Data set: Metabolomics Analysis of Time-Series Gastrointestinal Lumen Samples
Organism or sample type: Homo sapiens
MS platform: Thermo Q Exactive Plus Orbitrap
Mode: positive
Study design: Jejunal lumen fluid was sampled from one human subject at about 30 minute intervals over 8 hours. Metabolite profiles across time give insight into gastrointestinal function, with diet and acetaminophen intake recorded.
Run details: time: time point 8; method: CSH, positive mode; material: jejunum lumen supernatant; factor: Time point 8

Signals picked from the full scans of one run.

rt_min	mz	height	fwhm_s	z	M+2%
9.48	752.7153	1.7e5	4	-	-
9.48	771.6083	1.4e6	5	1	18
9.48	724.6843	7.9e5	4	1	14
9.50	214.0337	7.7e5	20	-	-
9.51	214.1451	6.0e5	2	-	-
9.51	130.1617	1.9e5	7	-	-
9.51	465.3788	4.3e5	13	-	-
9.51	894.7593	4.0e5	6	1	26
9.51	964.8150	2.2e5	3	1	-
9.51	196.1808	1.8e5	8	-	-
9.52	908.7531	6.0e5	4	1	27
9.52	899.7141	4.8e5	6	1	-
9.52	863.6949	3.1e5	4	-	-
9.52	950.8004	2.9e5	5	-	-
9.52	466.8868	1.8e5	18	-	-
9.53	583.5449	6.7e5	5	1	-
9.54	599.5185	1.8e5	4	-	-
9.55	214.0296	4.6e5	2	-	-
9.55	951.8030	2.3e5	5	-	-
9.55	864.6985	1.7e5	4	-	-
9.55	901.6501	1.7e5	6	1	-
9.57	362.9277	8.9e5	169	-	-
9.58	776.6819	1.4e6	5	1	15
9.58	792.6558	3.3e5	5	1	13
9.58	799.7584	3.0e5	5	1	-
9.58	841.8046	2.9e5	3	1	-
9.59	771.7266	1.1e6	5	1	-
9.59	125.1078	5.6e5	165	1	-
9.59	924.7755	3.5e5	6	-	-
9.59	214.0646	1.8e5	14	-	-
9.59	855.8211	1.8e5	4	1	-
9.61	918.8148	1.7e5	3	1	-
9.62	923.7714	5.7e5	5	-	-
9.62	217.1055	2.7e5	42	-	-
9.62	804.5495	2.3e5	6	-	-
9.64	214.1456	6.6e5	6	-	-
9.68	214.1491	7.5e5	5	-	-
9.68	214.0295	4.0e5	4	-	-
9.72	214.1165	1.6e5	6	-	-
9.73	214.1455	6.0e5	2	-	-
9.73	743.6559	4.9e5	5	1	22
9.77	429.2418	1.1e6	108	-	-
9.77	214.0364	4.7e5	4	-	-
9.77	214.0297	3.8e5	3	-	-
9.77	449.3392	2.6e5	45	-	-
9.77	925.7294	1.7e5	3	1	-
9.77	216.9235	6.2e5	151	-	-
9.77	320.2573	5.3e5	110	-	-
9.77	540.8915	5.3e5	127	-	-
9.77	803.5469	4.3e5	11	-	-
9.77	488.8743	3.8e5	115	-	-
9.77	318.2418	3.6e5	89	-	-
9.77	923.7716	3.3e5	5	-	-
9.77	643.5295	1.9e5	4	-	-
9.77	534.8745	1.7e5	19	-	-
9.80	924.7740	2.0e5	5	-	-
9.81	158.9647	3.9e5	170	-	-
9.81	198.1775	2.9e5	42	-	-
9.81	213.2283	2.3e5	6	-	-
9.81	849.6973	2.2e5	7	1	-
9.81	214.9580	2.1e5	6	-	-
9.81	252.0467	1.9e5	19	-	-
9.82	844.7427	1.7e5	2	1	-
9.84	530.8627	2.1e5	21	-	-
9.86	891.6877	3.4e5	8	1	34
9.87	875.7138	1.4e6	7	1	19
9.87	131.1629	1.0e6	13	1	-
9.88	870.7586	8.2e5	7	1	24
9.88	139.1235	8.0e5	34	-	-
9.88	214.1490	7.8e5	11	-	-
9.88	214.0295	4.2e5	3	-	-
9.89	917.7035	1.3e6	6	1	29
9.89	966.8528	7.4e5	5	1	30
9.89	980.8685	7.3e5	4	1	27
9.89	142.0043	4.1e5	17	-	-
9.89	940.8370	1.9e5	6	-	-
9.89	941.8397	1.9e5	5	-	-
9.90	130.1617	2.0e5	7	-	-
9.90	214.1129	1.9e5	6	-	-
9.90	924.8057	1.1e6	5	1	24
9.90	214.1061	4.4e5	5	-	-
9.90	187.0624	3.8e5	173	-	-
9.90	214.9579	1.9e5	4	-	-
9.90	213.2282	1.9e5	5	-	-
9.95	955.7604	2.1e5	5	-	-
9.97	188.0548	3.8e5	206	-	-
9.97	336.2520	3.2e5	14	-	-
9.98	214.1096	3.1e5	18	-	-
9.99	757.6706	4.1e5	4	1	-
9.99	173.0791	2.0e5	15	-	-
9.99	804.5494	1.8e5	6	-	-
10.00	131.1633	9.8e5	2	-	-
10.00	692.8373	1.8e5	5	-	-
10.00	214.0308	6.1e5	5	-	-
10.01	196.1809	1.7e5	11	-	-
10.04	713.6233	2.6e5	9	-	-
10.04	214.1128	2.5e5	7	-	-
10.04	214.0644	2.0e5	2	-	-
10.06	352.8990	4.3e5	152	-	-
10.06	950.8045	1.7e5	3	-	-
10.07	889.7285	4.5e5	3	1	-
10.07	955.7613	2.1e5	3	1	-
10.07	708.6678	1.7e5	5	1	-
10.07	422.8836	1.7e5	10	-	-
10.07	863.7133	2.7e5	4	-	-
10.07	498.9030	2.6e5	75	-	-
10.07	450.3594	2.4e5	31	-	-
10.07	687.6072	2.4e5	9	1	-
10.07	211.1944	2.3e5	41	-	-
10.07	884.7729	2.3e5	4	1	-
10.09	420.8866	4.9e5	116	-	-
10.11	236.0729	1.3e6	151	-	-
10.11	315.2112	2.1e5	19	-	-
10.12	556.8622	2.0e5	18	-	-
10.12	825.6974	2.8e5	4	1	-
10.12	410.8577	1.7e5	15	-	-
10.13	435.3234	6.6e5	152	-	-
10.13	927.7449	4.3e5	5	1	-
10.13	669.5612	3.3e5	4	-	-
10.13	218.9207	2.5e5	87	-	-
10.13	923.7927	2.3e5	3	-	-
10.13	820.7418	1.9e5	3	-	-
10.13	334.2365	1.6e5	11	-	-
10.14	214.0342	7.9e5	19	1	-
10.14	196.1810	1.8e5	11	-	-
10.15	852.7168	8.3e5	6	1	-
10.15	867.6873	3.3e5	5	-	-
10.15	922.7880	2.2e5	6	-	-
10.18	851.7138	1.5e6	7	-	-
10.18	916.8363	3.2e5	7	1	-
10.18	931.8555	1.9e5	3	1	-
10.18	138.1282	1.7e5	8	-	-
10.19	436.3284	2.2e5	129	-	-
10.19	868.6905	1.6e5	5	-	-
10.19	214.1060	5.0e5	20	-	-
10.19	294.9401	3.8e5	115	-	-
10.19	214.0678	2.1e5	33	-	-
10.19	213.2284	2.0e5	5	-	-
10.19	214.9577	1.8e5	9	-	-
10.21	214.1491	7.6e5	12	-	-
10.21	196.1818	1.8e5	4	-	-
10.22	131.1629	1.1e6	6	-	-
10.22	893.7031	1.0e6	5	1	28
10.22	958.8749	4.7e5	5	1	-
10.22	930.8502	2.5e5	7	-	-
10.22	534.4537	1.8e5	3	-	-
10.23	158.1909	2.0e5	39	-	-
10.25	214.0312	8.0e5	5	-	-
10.26	944.8594	5.0e5	5	-	-
10.26	939.8165	2.8e5	5	-	-
10.26	945.7168	1.9e5	2	-	-
10.26	954.8527	1.2e6	6	1	-
10.26	971.7326	3.3e5	5	1	-
10.26	304.1782	3.1e5	2	-	-
10.26	941.8378	2.1e5	5	-	-
10.26	167.1549	1.7e5	8	-	-
10.27	925.8011	1.2e6	5	-	-
10.27	139.1235	8.7e5	17	-	-
10.27	224.6931	4.5e5	5	-	-
10.27	912.8050	3.6e5	5	1	58
10.27	224.7001	2.6e5	5	-	-
10.27	224.9508	1.8e5	5	-	-
10.28	224.9441	2.7e5	5	-	-
10.29	131.1629	1.2e6	12	-	-
10.29	494.4131	3.8e5	46	-	-
10.29	940.8317	3.3e5	6	-	-
10.29	209.2020	1.8e5	12	-	-
10.29	350.2555	1.7e5	6	-	-
10.30	186.2224	1.8e5	5	-	-
10.30	196.1806	1.8e5	4	-	-
10.31	216.0953	8.7e5	210	-	-
10.31	214.0747	5.8e5	94	-	-
10.32	371.3171	2.7e5	57	-	-
10.32	949.8088	2.4e5	4	-	-
10.32	948.8070	2.1e5	3	-	-
10.34	214.0628	2.1e5	4	-	-
10.35	214.1133	2.7e5	4	-	-
10.35	953.7619	2.5e5	3	1	-
10.36	488.8742	3.8e5	14	-	-
10.36	352.8990	3.7e5	16	-	-
10.36	415.2742	3.1e5	13	-	-
10.36	336.2521	2.8e5	11	-	-
10.36	217.1056	2.2e5	13	-	-
10.36	429.2418	7.1e5	11	-	-
10.36	320.2573	4.6e5	12	-	-
10.38	318.2417	3.5e5	11	-	-
10.39	214.1465	7.7e5	10	-	-
10.39	301.1956	3.0e5	183	-	-
10.39	239.2255	2.7e5	14	-	-
10.39	211.1944	2.2e5	13	-	-
10.39	214.9578	1.8e5	13	-	-
10.40	430.9153	9.8e5	17	-	-
10.40	888.7986	2.7e5	6	-	-
10.40	803.5462	2.3e5	9	-	-
10.40	144.1752	2.3e5	102	-	-
10.41	891.7452	1.5e6	5	-	-
10.41	214.0315	7.8e5	6	1	-
10.41	907.7187	3.3e5	5	1	30
10.41	214.1096	3.2e5	15	-	-
10.41	956.8681	2.8e5	4	1	-
